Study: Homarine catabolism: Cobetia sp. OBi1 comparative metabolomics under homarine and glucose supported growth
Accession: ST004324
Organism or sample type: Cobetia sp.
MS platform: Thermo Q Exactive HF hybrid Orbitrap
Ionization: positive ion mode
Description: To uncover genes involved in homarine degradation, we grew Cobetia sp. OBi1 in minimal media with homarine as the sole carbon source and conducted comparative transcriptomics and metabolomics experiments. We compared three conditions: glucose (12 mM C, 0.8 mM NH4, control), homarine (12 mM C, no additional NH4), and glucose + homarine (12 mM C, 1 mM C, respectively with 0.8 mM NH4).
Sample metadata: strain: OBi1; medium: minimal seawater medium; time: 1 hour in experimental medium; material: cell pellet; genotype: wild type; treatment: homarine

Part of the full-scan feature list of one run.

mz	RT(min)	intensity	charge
158.027	0.06	5.2e5	-
214.089	0.08	1.2e7	1
231.116	0.08	1.8e6	1
61.040	0.08	1.1e6	-
228.069	0.08	8.8e5	-
124.087	0.08	7.7e5	-
102.092	0.08	6.1e5	-
95.050	0.08	5.4e5	-
95.061	0.08	4.2e5	-
89.035	0.08	4.0e5	-
212.074	0.08	3.0e5	-
110.060	0.08	2.9e5	-
149.023	0.08	2.6e5	-
122.060	0.08	1.6e5	-
99.056	0.08	1.3e5	-
84.045	0.08	1.1e5	-
124.039	0.08	1.0e5	-
113.108	0.10	9.9e7	1
74.097	0.10	8.3e7	1
72.081	0.10	5.5e7	1
115.123	0.10	4.1e7	-
157.134	0.10	2.4e7	-
96.081	0.10	1.9e7	-
88.076	0.10	1.7e7	1
114.092	0.10	1.2e7	-
132.102	0.10	9.2e6	1
112.076	0.10	9.2e6	1
184.181	0.10	8.9e6	-
116.107	0.10	7.3e6	-
98.097	0.10	6.8e6	-
141.139	0.10	5.4e6	-
159.149	0.10	5.2e6	-
100.112	0.10	4.1e6	-
130.086	0.10	3.9e6	-
182.165	0.10	3.9e6	-
70.066	0.10	3.6e6	-
158.165	0.10	3.5e6	-
210.197	0.10	3.4e6	-
140.107	0.10	2.2e6	-
102.128	0.10	2.1e6	-
131.118	0.10	1.9e6	1
156.150	0.10	1.9e6	-
97.076	0.10	1.6e6	-
60.045	0.10	1.5e6	1
158.118	0.10	1.1e6	-
86.061	0.10	9.5e5	1
94.066	0.10	9.0e5	-
144.138	0.10	6.6e5	-
142.123	0.10	5.1e5	-
125.108	0.10	5.0e5	-
155.118	0.10	4.9e5	-
93.022	0.10	4.0e5	-
90.092	0.10	3.9e5	-
138.055	0.10	3.6e5	-
86.097	0.10	3.5e5	-
137.107	0.10	3.5e5	-
126.128	0.10	3.4e5	-
172.097	0.10	2.8e5	-
127.123	0.10	2.5e5	-
129.139	0.10	2.4e5	-
109.076	0.10	2.3e5	-
73.077	0.10	2.3e5	-
129.102	0.10	2.2e5	-
84.081	0.10	1.9e5	-
122.097	0.10	1.8e5	-
117.139	0.10	1.6e5	-
143.118	0.10	1.5e5	-
118.123	0.10	1.4e5	-
128.143	0.10	1.4e5	-
145.097	0.10	1.3e5	-
172.144	0.10	1.3e5	-
95.019	0.10	1.2e5	-
164.067	0.11	4.6e5	-
80.050	0.11	3.7e5	1
99.092	0.11	3.1e5	-
128.954	0.11	2.3e5	-
324.077	0.11	1.9e5	-
111.056	0.11	1.7e5	-
117.114	0.11	1.2e5	-
180.109	0.11	1.1e5	-
89.108	0.13	4.0e5	-
164.921	0.13	1.3e5	-
142.939	0.13	9.8e4	-
143.082	0.13	8.3e4	-
166.015	0.13	8.1e4	-
85.077	0.15	6.7e5	-
194.085	0.15	2.2e5	1
339.264	0.15	1.5e5	1
284.197	0.16	2.8e5	1
144.077	0.16	1.1e5	-
383.400	0.16	8.3e4	-
269.035	0.18	1.9e5	1
296.046	0.21	2.6e6	1
341.104	0.21	7.1e5	1
309.041	0.21	3.1e5	1
354.099	0.21	1.5e5	1
265.004	0.62	1.5e5	-
234.077	1.17	1.6e5	-
214.090	1.34	5.5e6	1
231.116	1.34	1.0e6	1
259.148	1.34	2.7e5	1
158.027	1.34	1.6e5	-
107.061	1.34	9.5e4	-
127.073	1.34	9.3e4	-
212.074	1.34	8.8e4	-
118.065	1.36	1.4e6	1
100.076	1.36	4.0e5	1
95.061	1.36	3.9e5	1
112.062	1.36	3.2e5	-
171.149	1.36	2.3e5	1
163.133	1.36	1.8e5	1
96.056	1.36	1.5e5	-
96.045	1.36	1.4e5	-
324.077	1.36	1.3e5	1
98.072	1.36	1.2e5	-
141.000	1.36	9.6e4	-
69.045	1.36	9.1e4	-
120.056	1.36	8.9e4	-
369.135	1.36	8.6e4	-
85.051	1.36	8.2e4	-
752.544	1.37	7.0e5	1
778.559	1.37	3.3e5	1
792.575	1.37	2.7e5	1
738.528	1.37	2.5e5	1
780.574	1.37	2.0e5	1
764.544	1.37	1.2e5	1
563.503	1.37	1.2e5	1
766.559	1.37	1.0e5	1
730.538	1.44	3.6e5	1
690.507	1.44	3.5e5	1
716.523	1.44	2.3e5	1
704.523	1.44	2.3e5	1
718.538	1.44	1.3e5	1
436.342	1.47	5.7e5	1
391.284	1.47	3.0e5	1
149.023	1.47	1.6e5	1
844.510	1.47	1.0e5	1
812.655	1.51	1.5e5	1
840.687	1.56	1.3e5	-
432.238	1.58	2.6e5	1
460.269	1.58	2.3e5	1
415.212	1.58	1.2e5	1
244.191	1.82	1.9e5	1
226.180	1.82	1.6e5	1
289.248	1.82	1.2e5	1
302.196	1.90	1.0e5	1
388.254	1.90	9.3e4	1
344.228	1.95	1.4e5	1
300.202	1.99	9.4e4	1
239.149	2.07	1.4e5	1
256.176	2.07	9.5e4	1
195.123	2.18	6.0e5	1
212.149	2.18	1.2e5	-
341.093	2.24	1.1e5	1
202.180	2.26	2.8e5	1
239.139	2.26	2.6e5	1
151.097	2.28	6.8e5	1
654.267	2.28	6.4e5	1
168.123	2.28	5.3e5	-
314.185	2.28	2.3e5	-
359.243	2.28	2.1e5	1
135.097	2.28	1.3e5	-
134.081	2.28	1.1e5	-
196.154	2.28	1.1e5	-
192.096	2.28	9.3e4	-
315.191	2.28	9.2e4	-
247.167	2.28	8.9e4	-
98.072	2.30	3.0e5	-
124.087	2.30	1.8e5	1
170.118	2.30	1.7e5	-
101.071	2.30	1.6e5	-
73.077	2.30	1.6e5	-
112.087	2.30	1.3e5	-
188.128	2.30	1.2e5	-
233.186	2.30	1.2e5	-
113.071	2.30	9.2e4	-
676.249	2.30	8.6e4	1
190.107	2.31	1.7e5	1
625.314	2.31	1.6e5	1
219.098	2.31	1.4e5	-
125.071	2.31	1.3e5	-
194.118	2.31	8.2e4	-
118.086	2.33	2.2e6	-
212.095	2.33	1.8e6	1
104.071	2.33	1.4e6	1
171.113	2.33	7.8e5	1
106.087	2.33	1.4e5	-
234.077	2.37	2.1e5	-
225.207	2.37	9.7e4	-
145.986	2.40	9.3e4	-
144.982	2.45	2.1e6	-
233.915	2.45	3.3e5	1
130.159	2.45	1.3e5	-
146.980	2.47	9.5e5	-
353.936	2.47	2.4e5	1
298.097	2.47	8.4e4	-
123.055	2.69	1.5e5	1
112.062	2.86	7.9e4	-
167.093	3.01	1.4e5	-
74.061	3.22	2.6e5	-
